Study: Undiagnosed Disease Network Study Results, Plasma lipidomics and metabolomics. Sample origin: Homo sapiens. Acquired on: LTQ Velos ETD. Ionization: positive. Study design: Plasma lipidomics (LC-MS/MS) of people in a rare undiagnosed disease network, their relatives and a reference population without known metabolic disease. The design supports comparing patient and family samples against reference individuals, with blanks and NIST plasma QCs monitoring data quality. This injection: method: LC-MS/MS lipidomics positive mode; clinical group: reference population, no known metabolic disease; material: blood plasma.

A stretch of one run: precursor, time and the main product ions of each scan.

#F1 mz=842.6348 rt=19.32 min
Ion m/z = 146.9812, 182.7856, 184.0727, 209.9502, 306.9716, 320.3913, 482.1737, 494.9051, 637.5165, 657.0410, 659.4995, 783.4932, 803.0575, 805.5455
Intensity = 38, 4, 66, 5, 5, 5, 5, 5, 17, 5, 100, 14, 4, 4

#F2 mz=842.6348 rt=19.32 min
Ion m/z = 184.1610, 502.4651, 599.7208, 659.6830, 783.6398, 784.7492, 785.4725, 810.9066
Intensity = 3, 2, 1, 13, 100, 52, 1, 1

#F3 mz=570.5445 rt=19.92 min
Ion m/z = 121.1190, 123.1575, 135.0725, 137.1208, 207.2605, 225.2129, 271.3055, 272.3137, 311.3585, 328.3707, 496.5698, 514.5912, 552.4454, 553.4332
Intensity = 5, 4, 9, 5, 4, 42, 7, 100, 6, 15, 12, 5, 5, 23

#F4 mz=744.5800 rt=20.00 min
Ion m/z = 184.1095, 185.0663, 186.0722, 480.4241, 481.4276, 502.3920, 503.3637, 504.4520
Intensity = 100, 19, 3, 1, 2, 3, 7, 2

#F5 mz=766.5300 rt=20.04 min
Ion m/z = 95.0851, 146.9815, 184.0730, 203.1791, 239.2363, 313.2735, 341.3043, 356.2943, 387.2882, 560.5114, 582.4915, 625.5173, 706.4849, 707.4888
Intensity = 2, 13, 65, 2, 3, 4, 3, 2, 2, 3, 4, 100, 23, 14

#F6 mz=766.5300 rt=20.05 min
Ion m/z = 184.1049, 625.6568, 705.7754, 706.6365, 707.6083
Intensity = 3, 100, 3, 30, 10

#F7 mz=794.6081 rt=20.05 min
Ion m/z = 184.1094, 508.4141, 611.6115, 734.8607, 735.6190, 736.5646
Intensity = 100, 1, 16, 8, 86, 4

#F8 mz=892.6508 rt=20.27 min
Ion m/z = 490.4955, 550.5528, 554.7086, 611.7948, 756.7401, 760.8455, 761.7855, 762.7896, 773.3375, 804.7601, 832.8376, 833.7511, 834.8074, 875.1299
Intensity = 4, 2, 2, 1, 5, 2, 14, 1, 1, 2, 5, 12, 100, 3

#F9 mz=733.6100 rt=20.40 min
Ion m/z = 124.9992, 184.0727, 185.0763, 186.0770
Intensity = 2, 100, 26, 10

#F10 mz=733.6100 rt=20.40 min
Ion m/z = 184.0786, 185.0452, 186.0899, 714.6172, 715.7653
Intensity = 100, 29, 12, 2, 18

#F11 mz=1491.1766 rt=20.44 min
Ion m/z = 713.8308, 731.6829, 745.6686, 760.6801, 774.6891, 863.7345, 884.6543, 914.7960, 943.7043
Intensity = 2, 50, 3, 72, 9, 1, 1, 2, 100

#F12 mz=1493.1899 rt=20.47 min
Ion m/z = 731.6720, 732.6779, 733.7236, 745.6324, 746.6564, 760.6503, 761.6524, 762.7269, 774.7719, 775.7177, 776.6022, 943.7800, 944.7268, 945.7141
Intensity = 31, 55, 25, 4, 5, 55, 92, 30, 10, 16, 4, 53, 100, 58

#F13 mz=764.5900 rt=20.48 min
Ion m/z = 104.1066, 124.9996, 127.0036, 184.0728, 185.0764, 186.0772, 187.0807, 188.0811, 504.3443
Intensity = 1, 4, 1, 100, 44, 45, 10, 1, 2

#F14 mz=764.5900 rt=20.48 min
Ion m/z = 184.0658, 185.0756, 186.0945, 187.0671, 476.9324, 478.3970, 499.5272, 504.4276, 577.6860, 607.6146, 623.9900, 637.0766, 734.4221, 735.7266
Intensity = 100, 50, 55, 15, 3, 6, 2, 4, 4, 2, 4, 13, 2, 8

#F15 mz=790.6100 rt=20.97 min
Ion m/z = 124.9995, 127.0038, 184.0729, 185.0766, 186.0772, 187.0807
Intensity = 3, 1, 100, 37, 36, 7

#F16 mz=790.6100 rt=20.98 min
Ion m/z = 184.0605, 185.0397, 186.0415, 187.0521, 188.0841, 527.3761
Intensity = 100, 43, 36, 6, 1, 1

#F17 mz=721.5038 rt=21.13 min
Ion m/z = 184.0533, 185.1237, 464.4264, 574.6528, 578.6458, 579.5533, 580.5856, 591.4194, 596.6969, 597.5851, 661.5490, 663.5416, 703.6021, 704.6483
Intensity = 100, 9, 9, 8, 9, 6, 7, 6, 6, 18, 10, 8, 20, 7

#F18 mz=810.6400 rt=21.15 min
Ion m/z = 184.0888, 185.0790, 625.5990, 626.6619, 627.6835, 630.8060, 749.9299, 750.6921, 751.6497, 767.6127, 791.7987, 792.8033
Intensity = 83, 4, 2, 15, 5, 2, 12, 100, 34, 1, 9, 9

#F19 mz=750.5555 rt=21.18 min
Ion m/z = 123.1165, 124.9989, 146.9815, 184.0728, 185.0765, 186.0773, 387.2878, 495.2633, 551.3180, 604.5428, 607.3983, 626.5182
Intensity = 1, 2, 12, 100, 23, 10, 5, 2, 2, 4, 1, 4

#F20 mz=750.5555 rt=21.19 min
Ion m/z = 184.0703, 185.0767, 186.0624, 364.2616, 387.3959, 390.2682, 392.2762, 625.6001, 626.6063, 651.5379, 663.6043, 706.6910, 707.6539, 732.7277
Intensity = 100, 17, 4, 17, 7, 11, 7, 97, 70, 10, 10, 7, 7, 10

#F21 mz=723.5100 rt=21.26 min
Ion m/z = 184.1436, 186.0999, 577.7032, 598.6982, 599.5966, 603.6588, 608.6089, 625.6121, 663.5753, 664.5623, 665.5183, 693.9067, 705.5627, 706.5906
Intensity = 6, 3, 3, 14, 25, 7, 2, 100, 20, 32, 3, 2, 9, 10

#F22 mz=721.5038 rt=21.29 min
Ion m/z = 91.9753, 121.1245, 124.9997, 184.0728, 185.0766, 186.0771, 319.8175, 322.1947, 436.4978, 495.2402, 562.9819, 598.9557, 621.2446, 702.1028
Intensity = 1, 1, 2, 100, 24, 16, 1, 1, 1, 2, 1, 1, 1, 1

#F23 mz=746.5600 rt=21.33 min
Ion m/z = 184.0096, 185.0566, 186.0640, 504.4536, 505.4178, 603.6963, 604.6174, 605.6138, 606.2182, 727.6503, 728.6874
Intensity = 100, 13, 2, 2, 3, 4, 22, 42, 2, 5, 4

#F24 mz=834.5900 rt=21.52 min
Ion m/z = 146.9814, 184.0731, 469.2680, 491.2514, 528.3428, 629.5488, 651.5301, 775.5223, 834.5967
Intensity = 40, 2, 1, 3, 1, 22, 100, 59, 34

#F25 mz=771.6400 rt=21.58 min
Ion m/z = 184.0607, 185.0561, 504.4422, 630.6307, 710.6705, 711.6087, 712.6154, 753.7676, 771.6475
Intensity = 100, 2, 1, 2, 3, 20, 5, 13, 2

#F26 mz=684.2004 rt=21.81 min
Ion m/z = 149.0445, 221.0839, 225.0425, 239.0945, 266.2836, 281.0506, 285.0089, 299.0610, 341.0170, 355.0692, 359.0276, 400.9837, 429.0874, 475.0016
Intensity = 33, 48, 32, 20, 21, 18, 20, 16, 95, 73, 100, 16, 41, 9

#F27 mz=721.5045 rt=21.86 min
Ion m/z = 184.0503, 185.1373, 283.3011, 575.6610, 591.4174, 597.5605, 647.2879, 661.5914, 663.5302, 686.4547, 694.7433, 702.8596, 703.5941, 704.6667
Intensity = 100, 8, 12, 16, 22, 52, 8, 34, 8, 9, 21, 14, 38, 10

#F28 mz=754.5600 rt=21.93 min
Ion m/z = 184.1378, 294.3262, 361.2776, 362.3001, 363.2824, 392.3174, 393.3230, 394.2913, 613.4483, 695.6434, 735.5818, 736.6332, 737.3729
Intensity = 1, 1, 15, 25, 13, 70, 100, 47, 2, 1, 18, 35, 1

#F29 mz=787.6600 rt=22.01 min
Ion m/z = 184.0820, 185.0515, 186.1523, 727.5302, 768.6892, 769.7827
Intensity = 100, 20, 5, 3, 9, 11

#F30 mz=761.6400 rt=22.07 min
Ion m/z = 184.0635, 185.0667, 186.0251, 742.6890, 743.7334
Intensity = 100, 27, 8, 6, 17

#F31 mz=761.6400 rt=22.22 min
Ion m/z = 184.0730, 185.0733, 186.1115, 637.6655, 742.8500, 743.6943, 744.6202
Intensity = 100, 26, 7, 1, 6, 16, 2

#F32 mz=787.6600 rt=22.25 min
Ion m/z = 184.0753, 185.0731, 186.0730, 768.8143, 769.8062
Intensity = 100, 18, 5, 11, 10

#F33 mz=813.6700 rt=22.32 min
Ion m/z = 184.0832, 185.0713, 186.0727, 212.1899, 753.7823, 794.8059, 795.8264
Intensity = 100, 18, 4, 1, 2, 18, 12

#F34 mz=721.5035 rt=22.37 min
Ion m/z = 95.0850, 109.1011, 171.0993, 184.0729, 185.0763, 239.2341, 283.2647, 416.3055, 416.8068, 425.3105, 425.8123, 465.3601, 554.3229, 580.5347
Intensity = 4, 5, 5, 68, 9, 4, 4, 23, 7, 100, 29, 5, 4, 12

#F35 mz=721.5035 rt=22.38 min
Ion m/z = 184.0917, 425.4707, 465.4135, 579.5826, 580.5657, 591.5075, 597.5403, 661.5645, 663.1754, 691.5532, 694.6385, 703.0212, 703.7470, 704.6562
Intensity = 18, 100, 8, 7, 42, 12, 13, 24, 5, 6, 7, 11, 20, 9

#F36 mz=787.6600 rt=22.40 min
Ion m/z = 184.0388, 185.0719, 186.1207, 663.6650, 768.7177, 769.8062, 787.6528
Intensity = 100, 16, 4, 2, 11, 9, 3

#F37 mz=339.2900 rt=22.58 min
Ion m/z = 81.0948, 83.0896, 95.0993, 97.1206, 109.0949, 121.0920, 135.1355, 137.1799, 149.1234, 151.1959, 177.1956, 247.3076, 265.3075, 321.2115
Intensity = 17, 10, 24, 16, 23, 19, 28, 8, 18, 10, 8, 57, 100, 19

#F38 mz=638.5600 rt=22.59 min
Ion m/z = 183.8630, 282.2785, 283.2621, 309.2786, 311.2933, 337.2731, 338.2759, 339.2841, 340.2934, 341.2954, 507.3280, 582.2449, 603.5209, 620.5947
Intensity = 5, 9, 100, 7, 81, 9, 12, 11, 15, 7, 5, 18, 14, 10

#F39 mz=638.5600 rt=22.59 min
Ion m/z = 311.3539, 337.3300, 338.3488, 339.3663, 340.3354, 341.3539, 580.4900, 582.4688, 601.6951, 602.8378, 603.6599, 608.5196, 620.6533, 621.6407
Intensity = 11, 8, 13, 17, 14, 11, 2, 3, 2, 4, 93, 2, 13, 100

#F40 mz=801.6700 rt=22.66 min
Ion m/z = 184.0640, 185.0469, 186.0382, 782.7291, 783.7369
Intensity = 100, 17, 2, 19, 7

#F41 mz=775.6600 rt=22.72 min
Ion m/z = 184.1230, 185.0061, 186.0201, 756.7480, 757.7245
Intensity = 100, 19, 4, 17, 7

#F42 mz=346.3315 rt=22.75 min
Ion m/z = 95.1036, 96.1089, 99.1216, 107.0867, 121.0972, 135.1497, 136.1266, 163.1627, 253.3098, 254.3132, 271.2813, 272.3148, 290.3341, 328.3530
Intensity = 10, 5, 7, 5, 19, 19, 5, 4, 8, 55, 13, 100, 4, 6

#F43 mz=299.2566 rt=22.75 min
Ion m/z = 69.0977, 81.0725, 83.0723, 95.1102, 97.1031, 109.0861, 123.1012, 137.1477, 151.1587, 199.0863, 207.2305, 225.2036, 243.2254, 299.2595
Intensity = 11, 24, 17, 38, 15, 30, 19, 16, 11, 9, 13, 100, 84, 79

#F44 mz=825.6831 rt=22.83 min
Ion m/z = 184.0473, 642.6461, 764.8162, 765.7214, 766.6827, 795.3782, 796.4446, 807.7520
Intensity = 100, 2, 3, 15, 16, 1, 5, 26

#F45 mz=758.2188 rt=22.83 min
Ion m/z = 149.0446, 184.0729, 221.0840, 225.0425, 239.0943, 281.0503, 285.0090, 299.0610, 341.0171, 344.9757, 355.0693, 359.0276, 415.0358, 429.0879
Intensity = 26, 100, 19, 13, 8, 35, 7, 33, 26, 8, 17, 26, 22, 5

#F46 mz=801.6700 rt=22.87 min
Ion m/z = 184.0842, 185.0723, 186.0597, 782.7842, 783.7798
Intensity = 100, 16, 2, 18, 7

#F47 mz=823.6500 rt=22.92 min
Ion m/z = 146.9816, 184.0730, 185.0768, 617.6017, 618.5980, 638.5835, 639.5867, 640.5898, 762.5764, 763.5792, 764.5807, 823.6545
Intensity = 9, 28, 3, 1, 2, 11, 51, 82, 2, 46, 100, 30

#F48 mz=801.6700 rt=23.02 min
Ion m/z = 184.0979, 185.0652, 186.0818, 198.0867, 782.8151, 783.8297
Intensity = 100, 11, 1, 3, 14, 7

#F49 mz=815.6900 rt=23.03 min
Ion m/z = 184.0626, 185.0222, 186.0549, 668.8270, 690.7985, 691.7762, 755.8665, 771.8063, 796.7781, 797.8211, 798.7966
Intensity = 100, 26, 9, 1, 5, 7, 1, 1, 7, 33, 1

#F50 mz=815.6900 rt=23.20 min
Ion m/z = 184.0489, 185.0397, 186.0877, 796.7120, 797.7697
Intensity = 100, 28, 10, 4, 31

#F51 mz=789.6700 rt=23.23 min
Ion m/z = 184.0767, 185.0358, 186.0365, 770.7645, 771.7588
Intensity = 100, 17, 2, 17, 7

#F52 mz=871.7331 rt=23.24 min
Ion m/z = 452.4218, 597.5118, 614.5413, 632.5166, 633.6943, 688.5069, 752.9399, 811.7719, 812.7125, 813.8075, 825.8187, 844.4192, 853.7769, 854.7421
Intensity = 5, 6, 5, 7, 11, 100, 7, 11, 72, 16, 5, 10, 34, 8

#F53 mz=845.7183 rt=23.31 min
Ion m/z = 104.1068, 184.0730, 185.0770, 186.0786, 264.2675, 430.2899, 491.7966, 520.8254, 521.3325, 521.8281, 579.6146, 612.6083, 613.6048, 630.6138
Intensity = 9, 100, 9, 4, 6, 4, 5, 5, 18, 12, 4, 14, 8, 5

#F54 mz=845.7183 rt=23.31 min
Ion m/z = 184.1561, 530.2418, 530.9252, 607.4995, 630.6577, 631.7122, 662.3255, 786.6158, 807.2918, 816.0968, 816.7909, 827.8939, 836.4294, 837.3132
Intensity = 11, 27, 12, 12, 31, 24, 15, 12, 16, 44, 19, 32, 100, 49

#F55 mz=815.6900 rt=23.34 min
Ion m/z = 184.0908, 185.0785, 186.0753, 604.8107, 605.4347, 691.7519, 787.7842, 796.8632, 797.8664, 806.8828
Intensity = 100, 28, 10, 2, 1, 1, 1, 2, 29, 3

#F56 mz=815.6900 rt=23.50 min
Ion m/z = 184.1169, 185.0844, 186.0946, 212.1737, 796.7792, 797.8892
Intensity = 100, 21, 9, 1, 3, 24

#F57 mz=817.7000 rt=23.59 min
Ion m/z = 184.0962, 185.0640, 186.0798, 630.8190, 757.6349, 758.7421, 760.8358, 761.7841, 774.7014, 787.9857, 788.8209, 798.8173, 799.8389
Intensity = 100, 25, 9, 1, 3, 4, 3, 24, 2, 1, 1, 3, 15

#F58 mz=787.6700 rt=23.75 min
Ion m/z = 184.0534, 185.0557, 311.2964, 646.7240, 727.7104, 757.8674, 768.7915, 769.8159
Intensity = 100, 2, 1, 1, 3, 1, 2, 19

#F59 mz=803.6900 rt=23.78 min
Ion m/z = 184.1005, 185.0331, 186.0648, 784.7966, 785.7831
Intensity = 100, 16, 2, 18, 6

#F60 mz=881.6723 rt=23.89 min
Ion m/z = 96.0803, 104.1066, 124.9996, 166.0624, 184.0730, 185.0766, 186.0773, 220.0728, 279.1460, 640.5991, 764.5918, 822.4888, 823.6655
Intensity = 2, 6, 3, 5, 100, 19, 10, 4, 57, 5, 5, 2, 1

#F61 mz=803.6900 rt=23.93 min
Ion m/z = 184.1242, 185.0881, 186.0993, 784.8103, 785.8399
Intensity = 100, 15, 2, 15, 7

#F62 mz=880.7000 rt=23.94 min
Ion m/z = 184.0365, 185.0166, 186.0303, 592.6049, 593.5517, 696.7635, 697.7335, 820.6281, 821.6814
Intensity = 100, 18, 2, 2, 4, 3, 1, 7, 3

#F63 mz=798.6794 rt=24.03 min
Ion m/z = 95.0855, 104.1061, 124.9994, 184.0729, 185.0763, 264.2675, 278.2839, 541.3369, 593.5836, 688.1575, 739.5494
Intensity = 1, 1, 4, 100, 7, 5, 4, 2, 2, 1, 2

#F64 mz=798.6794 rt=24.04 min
Ion m/z = 184.0628, 497.4553, 525.5044, 600.6565, 607.7170, 614.8088, 618.6541, 636.6902, 738.6642, 739.7164, 763.6528, 780.7156, 781.6855, 798.6885
Intensity = 6, 4, 2, 1, 2, 2, 23, 7, 9, 8, 3, 100, 2, 53

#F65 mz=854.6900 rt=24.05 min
Ion m/z = 184.0238, 185.0236, 186.0870, 592.5430, 671.7576, 794.6961, 795.6815, 824.5294, 836.7589, 837.7173
Intensity = 100, 4, 1, 2, 2, 14, 19, 2, 1, 1

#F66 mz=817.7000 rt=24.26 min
Ion m/z = 184.1132, 185.1122, 186.1041, 798.7979, 799.8269
Intensity = 100, 21, 10, 4, 27

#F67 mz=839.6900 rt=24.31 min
Ion m/z = 146.9816, 279.1459, 633.6378, 634.6395, 654.6144, 655.6175, 656.6216, 778.6042, 779.6104, 780.6127, 839.6877
Intensity = 9, 1, 1, 2, 11, 61, 73, 4, 65, 100, 25

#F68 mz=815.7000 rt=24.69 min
Ion m/z = 184.0220, 653.7690, 755.6219, 756.6942, 757.6778, 759.8078, 796.9266, 797.7578, 799.7758, 815.7007
Intensity = 100, 4, 5, 2, 1, 1, 4, 27, 2, 31

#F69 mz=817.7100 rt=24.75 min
Ion m/z = 184.0524, 184.9994, 186.0111, 671.5939, 686.4924, 687.5062, 739.6620, 757.6273, 758.6924, 759.6189, 781.4719, 799.1937, 799.8015, 800.6819
Intensity = 100, 9, 3, 5, 5, 6, 3, 17, 5, 5, 3, 10, 29, 5

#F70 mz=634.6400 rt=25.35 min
Ion m/z = 252.2684, 253.2717, 254.2748, 264.2681, 265.2712, 266.2758, 282.2786, 283.2820, 284.2849, 368.3880, 369.3914, 615.6258, 616.6365, 634.6430
Intensity = 11, 12, 3, 81, 100, 24, 20, 24, 6, 9, 4, 4, 17, 5

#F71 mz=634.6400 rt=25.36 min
Ion m/z = 252.3083, 265.3274, 266.3121, 282.3535, 283.3446, 284.3135, 603.0013, 603.7780, 604.7271, 615.7366, 616.6795
Intensity = 1, 40, 10, 6, 5, 2, 1, 14, 6, 100, 51

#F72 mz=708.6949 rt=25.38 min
Ion m/z = 309.3071, 452.4542, 607.5237, 632.6899, 648.4208, 649.8187, 650.6661, 662.6176, 663.4962, 672.8589, 673.6696, 681.6379, 690.5966, 691.5305
Intensity = 11, 11, 7, 39, 17, 12, 80, 23, 92, 14, 14, 10, 100, 43

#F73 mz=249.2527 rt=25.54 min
Ion m/z = 118.0941, 132.0963, 189.1148, 191.0914, 203.1657, 207.1293, 213.2242, 221.2598, 231.1939, 232.1340
Intensity = 29, 100, 2, 2, 2, 2, 1, 1, 11, 1

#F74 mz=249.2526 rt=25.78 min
Ion m/z = 118.1189, 123.0843, 132.1524, 161.0947, 187.2088, 189.0577, 191.1153, 193.2161, 203.2379, 205.2016, 207.1922, 221.2378, 231.1719
Intensity = 29, 1, 100, 1, 2, 3, 2, 1, 3, 1, 3, 1, 13

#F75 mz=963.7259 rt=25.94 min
Ion m/z = 291.2466, 329.3167, 347.2844, 655.6073, 656.2838, 927.8738, 928.9666, 945.8824, 946.9067
Intensity = 24, 2, 17, 100, 2, 3, 1, 26, 5

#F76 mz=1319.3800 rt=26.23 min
Ion m/z = 847.8348, 1017.9327, 1141.3291, 1163.0529, 1196.8912, 1234.6383, 1257.6324, 1259.0073, 1260.4624, 1275.5457, 1284.1158, 1300.7443, 1301.5199, 1302.2092
Intensity = 28, 18, 29, 26, 18, 26, 18, 80, 43, 19, 26, 45, 100, 62

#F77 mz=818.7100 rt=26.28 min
Ion m/z = 520.5536, 521.5508, 522.5460, 523.5281, 546.5343, 547.5444, 572.5731, 573.5596, 575.5632, 600.6071, 601.6011, 783.7902, 801.1063, 801.8306
Intensity = 11, 17, 19, 18, 12, 14, 10, 14, 8, 10, 13, 18, 18, 100

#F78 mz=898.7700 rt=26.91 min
Ion m/z = 571.5591, 597.6311, 598.6259, 599.6354, 600.6414, 601.6329, 602.6402, 603.6273, 626.6591, 862.8940, 863.8984, 880.9547, 881.9167, 882.5847
Intensity = 2, 6, 15, 22, 38, 25, 12, 7, 2, 4, 5, 83, 100, 2

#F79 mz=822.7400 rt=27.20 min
Ion m/z = 521.5479, 522.5587, 523.5380, 547.5891, 548.6059, 549.6011, 550.6017, 551.5719, 576.6204, 577.6161, 578.6384, 579.6265, 605.6431, 805.8640
Intensity = 30, 94, 88, 16, 50, 82, 91, 100, 40, 61, 11, 16, 14, 57

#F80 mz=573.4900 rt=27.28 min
Ion m/z = 135.1213, 149.1361, 163.1573, 219.2316, 237.2573, 245.2446, 263.2662, 311.3069, 319.2900, 337.3282, 481.5105, 499.5026, 517.5408, 555.5716
Intensity = 15, 15, 17, 15, 58, 28, 66, 42, 100, 22, 17, 47, 45, 13

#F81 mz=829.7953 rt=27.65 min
Ion m/z = 95.0850, 97.1007, 109.1008, 111.1166, 121.1006, 123.1166, 135.1164, 137.1322, 225.2208, 254.2852, 272.2957, 299.2567, 523.4706, 570.5454
Intensity = 6, 2, 4, 2, 2, 3, 2, 2, 10, 2, 8, 3, 48, 100

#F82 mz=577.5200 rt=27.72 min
Ion m/z = 135.1465, 149.1742, 163.2059, 237.2664, 238.2999, 239.2813, 247.2774, 265.3090, 266.2454, 313.3465, 320.3378, 321.3322, 502.5743, 503.5591
Intensity = 15, 12, 8, 16, 14, 39, 21, 100, 20, 20, 10, 18, 10, 11

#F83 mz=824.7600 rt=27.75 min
Ion m/z = 523.5821, 524.5806, 525.5613, 549.5599, 550.5961, 551.5999, 552.6107, 553.5897, 577.5911, 578.6282, 579.6407, 580.4580, 807.1072, 807.8875
Intensity = 22, 65, 62, 27, 83, 100, 21, 25, 8, 39, 45, 1, 2, 20

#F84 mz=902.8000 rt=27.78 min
Ion m/z = 576.5532, 601.5903, 602.5596, 603.5757, 604.5899, 605.5794, 628.6782, 629.6568, 630.6108, 866.9478, 867.8762, 884.2069, 884.9277, 885.8689
Intensity = 2, 32, 100, 86, 39, 34, 2, 3, 2, 3, 9, 2, 30, 77

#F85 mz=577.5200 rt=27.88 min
Ion m/z = 135.1541, 149.1645, 239.2729, 247.3078, 263.2651, 264.2982, 265.2843, 313.3364, 314.3582, 319.3135, 320.3337, 321.3556, 502.5675, 503.5596
Intensity = 9, 10, 50, 18, 14, 12, 100, 30, 10, 18, 27, 22, 8, 13

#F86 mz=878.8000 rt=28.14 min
Ion m/z = 95.0850, 97.1006, 109.1007, 121.1008, 135.1167, 239.2365, 265.2519, 266.2555, 577.5172, 578.5206, 579.5242, 603.5331, 604.5364, 605.5400
Intensity = 5, 3, 4, 3, 3, 3, 10, 8, 27, 92, 100, 12, 48, 58

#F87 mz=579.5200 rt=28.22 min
Ion m/z = 240.3011, 266.2933, 267.2837, 313.3526, 314.3618, 321.3276, 322.3304, 504.5553, 522.5388
Intensity = 42, 100, 7, 14, 17, 14, 21, 20, 6

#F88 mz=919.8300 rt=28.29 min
Ion m/z = 265.1285, 485.4131, 517.3290, 613.4805, 635.6630, 637.6904, 649.7727, 787.7789, 789.6532, 847.0410, 859.4792, 861.8199, 901.8247, 902.8679
Intensity = 15, 20, 15, 14, 20, 50, 35, 16, 21, 15, 23, 15, 100, 22

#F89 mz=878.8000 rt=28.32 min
Ion m/z = 575.6309, 576.5862, 577.5969, 578.5859, 579.5563, 580.5703, 581.5641, 603.6018, 604.5995, 605.5931, 606.5764, 607.6739, 860.9122, 861.8580
Intensity = 2, 8, 40, 100, 94, 8, 7, 17, 60, 60, 2, 2, 4, 26

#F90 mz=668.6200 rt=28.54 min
Ion m/z = 311.3595, 370.4167, 371.3959, 372.0640, 435.1399, 466.4526, 538.5638, 574.5364, 581.6017, 610.6833, 622.6737, 633.3412, 650.7571, 651.7191
Intensity = 40, 100, 69, 2, 2, 2, 2, 2, 5, 4, 3, 2, 26, 14

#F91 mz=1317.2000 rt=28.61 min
Ion m/z = 543.6131, 904.7795, 1185.2177, 1206.4597, 1226.6184, 1243.7361, 1257.9557, 1259.0493, 1267.2365, 1279.0062, 1280.3427, 1282.0597, 1299.0472, 1300.3970
Intensity = 13, 15, 20, 14, 14, 12, 12, 12, 19, 33, 20, 14, 100, 47
